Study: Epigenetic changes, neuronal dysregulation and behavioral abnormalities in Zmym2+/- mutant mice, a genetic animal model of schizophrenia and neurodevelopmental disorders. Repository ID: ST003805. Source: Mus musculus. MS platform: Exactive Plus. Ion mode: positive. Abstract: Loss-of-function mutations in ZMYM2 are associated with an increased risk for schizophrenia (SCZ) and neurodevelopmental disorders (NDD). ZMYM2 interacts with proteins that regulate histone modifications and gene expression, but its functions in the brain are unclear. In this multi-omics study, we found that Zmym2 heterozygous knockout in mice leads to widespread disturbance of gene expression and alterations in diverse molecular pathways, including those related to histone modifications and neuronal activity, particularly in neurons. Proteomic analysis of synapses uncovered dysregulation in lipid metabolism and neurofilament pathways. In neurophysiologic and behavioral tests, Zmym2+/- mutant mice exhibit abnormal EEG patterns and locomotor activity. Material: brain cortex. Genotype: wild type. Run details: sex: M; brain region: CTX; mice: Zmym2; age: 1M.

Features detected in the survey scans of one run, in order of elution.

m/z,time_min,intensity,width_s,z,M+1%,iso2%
434.189,5.47,1.2e5,4,-,-,-
428.172,5.47,8.9e4,3,-,-,-
356.324,5.47,7.7e4,3,-,-,-
265.143,5.48,1.1e5,7,-,-,-
329.269,5.48,9.6e4,5,-,-,-
434.275,5.49,8.8e4,32,-,-,-
436.342,5.49,7.9e4,4,-,-,-
337.271,5.50,1.5e5,7,1,27,-
422.362,5.50,8.4e4,4,-,-,-
412.351,5.50,7.1e4,2,-,-,-
715.512,5.50,5.6e5,5,1,43,13
421.306,5.50,3.7e5,5,1,28,-
247.133,5.50,2.3e5,6,1,19,-
401.209,5.51,2.9e5,5,-,-,-
387.326,5.51,7.2e4,6,-,-,-
747.480,5.51,8.5e4,3,1,58,-
598.317,5.51,2.4e5,6,1,37,-
405.336,5.51,8.2e4,6,-,-,-
352.321,5.52,8.4e4,3,-,-,-
631.331,5.53,1.5e5,3,1,34,-
308.295,5.54,1.1e5,4,-,-,-
279.159,5.54,8.9e4,32,-,-,-
614.341,5.54,8.8e4,3,-,-,-
504.306,5.55,5.3e5,3,1,24,-
300.290,5.55,2.8e5,4,1,18,-
526.288,5.55,2.5e5,3,1,30,-
283.263,5.55,2.3e5,7,1,21,-
371.316,5.55,2.3e5,4,1,26,-
385.331,5.55,2.1e5,3,1,17,-
329.324,5.55,1.1e5,4,-,-,-
611.266,5.55,1.0e5,3,1,35,-
622.408,5.56,9.5e4,4,-,-,-
388.342,5.56,2.5e5,9,1,24,-
265.253,5.56,1.8e5,6,1,25,-
350.303,5.56,1.7e5,3,1,24,-
374.327,5.57,6.6e5,5,1,22,-
328.321,5.57,5.0e5,4,-,-,-
339.289,5.57,3.5e5,5,1,25,-
709.560,5.57,9.2e4,4,-,-,-
395.256,5.58,2.3e5,4,1,22,-
323.256,5.58,1.6e5,4,-,-,-
518.369,5.59,1.1e5,3,-,-,-
361.331,5.61,1.6e5,4,-,-,-
378.358,5.61,9.9e4,5,-,-,-
236.059,5.61,7.6e4,4,-,-,-
408.309,5.61,6.9e5,3,1,23,4
413.266,5.61,1.4e5,28,-,-,-
242.212,5.61,1.2e5,3,-,-,-
444.381,5.61,8.8e4,2,-,-,-
424.282,5.61,7.9e4,3,-,-,-
228.196,5.62,4.6e5,3,1,15,-
348.290,5.62,2.7e5,3,1,28,-
417.369,5.62,2.5e5,3,1,29,-
425.215,5.62,2.4e5,29,1,25,-
356.279,5.63,2.0e5,3,-,-,-
697.560,5.63,3.2e5,4,1,46,-
711.575,5.63,2.6e5,3,1,51,17
355.284,5.63,9.0e4,6,-,-,-
383.256,5.63,5.2e5,4,1,21,5
284.295,5.63,3.0e5,4,1,20,-
249.185,5.63,2.1e5,4,1,20,-
253.252,5.63,9.9e4,4,-,-,-
384.347,5.63,8.8e4,4,-,-,-
376.342,5.64,3.7e5,4,1,26,-
395.353,5.65,8.2e4,9,-,-,-
343.284,5.66,2.1e5,5,1,24,-
496.249,5.66,1.3e5,3,1,25,-
491.294,5.66,1.2e5,4,1,33,-
436.355,5.66,1.3e5,3,-,-,-
226.951,5.66,7.4e4,32,-,-,-
550.387,5.68,5.1e5,3,1,36,7
365.267,5.68,1.3e5,5,-,-,-
509.345,5.68,1.2e5,3,-,-,-
355.321,5.69,2.9e5,4,1,21,-
377.197,5.69,1.1e5,4,-,-,-
504.391,5.69,1.1e5,4,-,-,-
449.324,5.69,7.7e4,6,-,-,-
445.185,5.69,7.3e4,5,-,-,-
573.416,5.69,7.2e4,3,-,-,-
377.302,5.70,2.9e5,3,1,24,-
301.211,5.70,1.9e5,2,-,-,-
463.340,5.70,1.1e5,7,-,-,-
551.434,5.70,1.0e5,3,-,-,-
431.169,5.70,9.0e4,4,-,-,-
337.310,5.70,7.8e4,4,-,-,-
730.567,5.70,7.2e4,3,-,-,-
363.182,5.70,1.7e5,3,-,-,-
355.216,5.70,1.7e5,3,1,23,-
295.195,5.70,1.6e5,3,1,23,-
386.363,5.70,1.5e5,3,1,27,-
327.221,5.70,1.1e5,3,-,-,-
686.542,5.70,8.7e4,4,1,42,-
561.413,5.70,8.6e4,5,-,-,-
420.318,5.70,8.1e4,8,-,-,-
369.199,5.70,7.1e4,3,-,-,-
397.331,5.71,2.6e5,4,1,24,-
324.290,5.71,1.4e5,3,-,-,-
477.355,5.71,1.1e5,5,1,34,-
380.172,5.71,1.0e5,4,-,-,-
531.403,5.71,8.9e4,6,-,-,-
